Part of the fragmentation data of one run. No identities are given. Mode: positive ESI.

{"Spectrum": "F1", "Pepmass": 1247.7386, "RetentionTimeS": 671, "peaks": [[650.6105,999],[651.6124,515],[162.0779,338],[261.0371,304],[298.2765,203],[598.1332,175],[1247.7468,127],[652.6125,118],[145.0583,104],[280.2635,94]]}

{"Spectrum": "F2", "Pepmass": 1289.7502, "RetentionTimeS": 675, "peaks": [[650.6080,999],[651.6131,484],[652.6105,209],[204.0850,180],[533.9919,152],[632.6068,149],[593.0571,136],[636.6290,133],[262.2503,112],[298.2865,110]]}

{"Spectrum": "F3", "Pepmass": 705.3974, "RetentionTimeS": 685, "peaks": [[650.6072,999],[261.0385,810],[162.0772,520],[651.6110,401],[262.0340,224],[598.1320,222],[652.6154,175],[84.0487,173],[109.0308,166],[632.5891,166]]}

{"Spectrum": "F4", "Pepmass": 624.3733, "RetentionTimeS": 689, "peaks": [[622.0298,999],[540.0065,156],[477.9888,81],[558.0157,57]]}

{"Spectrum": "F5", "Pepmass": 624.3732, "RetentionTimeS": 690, "peaks": [[622.0286,999],[540.0065,152],[477.9877,77],[558.0161,62],[455.9860,44]]}

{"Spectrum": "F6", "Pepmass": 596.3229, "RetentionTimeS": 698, "peaks": [[138.0554,999],[552.4996,410],[204.0846,259],[168.0640,234],[280.2618,223],[126.0547,218],[553.5069,190],[132.0765,143],[144.0643,132],[97.0264,125]]}

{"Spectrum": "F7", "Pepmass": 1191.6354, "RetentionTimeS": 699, "peaks": [[552.4965,999],[553.4996,601],[204.0845,185],[554.4985,139],[87.0629,98],[186.0766,95],[988.5691,82],[298.2807,78],[138.0564,75],[586.8951,75]]}

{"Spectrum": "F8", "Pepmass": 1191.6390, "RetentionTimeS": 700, "peaks": [[552.4998,999],[553.5065,463],[204.0851,259],[554.5002,114],[261.0369,78],[168.0712,77],[785.7534,75],[138.0558,74],[724.4302,71],[126.0503,69]]}

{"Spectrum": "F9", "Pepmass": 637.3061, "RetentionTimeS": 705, "peaks": [[637.3034,999],[449.1476,172],[126.0560,156],[204.0819,138],[138.0568,135],[581.2361,102],[271.2014,95],[393.0726,93],[98.0593,92],[114.0926,92]]}

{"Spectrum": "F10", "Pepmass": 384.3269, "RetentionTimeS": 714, "peaks": [[384.3291,999],[382.3315,151],[158.0630,130],[351.3007,112],[132.0479,95],[234.1538,88],[215.8802,86],[228.0812,86],[278.7233,84],[147.0407,82]]}

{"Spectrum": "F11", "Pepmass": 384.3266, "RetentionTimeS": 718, "peaks": [[384.3283,999],[382.3264,96],[124.0879,84],[233.0748,72],[95.0835,70],[129.0434,57],[146.0585,56],[203.0471,56],[184.0195,52],[185.9883,52]]}

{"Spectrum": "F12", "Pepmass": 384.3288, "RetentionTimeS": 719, "peaks": [[384.3282,999],[351.7952,111],[171.0299,96],[286.2017,79],[129.0276,76],[194.8638,76],[132.0487,74],[322.8287,74],[348.8181,74],[342.2908,72]]}

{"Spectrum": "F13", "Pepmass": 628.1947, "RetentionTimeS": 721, "peaks": [[355.0671,999],[223.0626,616],[285.0070,517],[357.0634,392],[225.0413,363],[299.0617,330],[356.0703,288],[371.0992,268],[281.0514,220],[266.9961,176]]}

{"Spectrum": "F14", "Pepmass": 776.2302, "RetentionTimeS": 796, "peaks": [[355.0676,999],[299.0616,542],[341.0233,495],[223.0628,428],[356.0746,412],[371.0984,387],[285.0082,381],[429.0906,365],[357.0698,302],[359.0331,298]]}

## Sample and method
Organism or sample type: Solanum tuberosum
Instrument: maXis Impact
Study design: Metabolites of potato tubers were profiled by C18 LC-MS/MS in positive mode. Six potato types with white, red or purple flesh were compared after six processing methods (raw, baked, fried, chipped, microwaved, steamed), with three replicates each.
Treatment: Microwaved
Flesh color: Red
Material: potato tuber
Strain: Mountain Rose
Method: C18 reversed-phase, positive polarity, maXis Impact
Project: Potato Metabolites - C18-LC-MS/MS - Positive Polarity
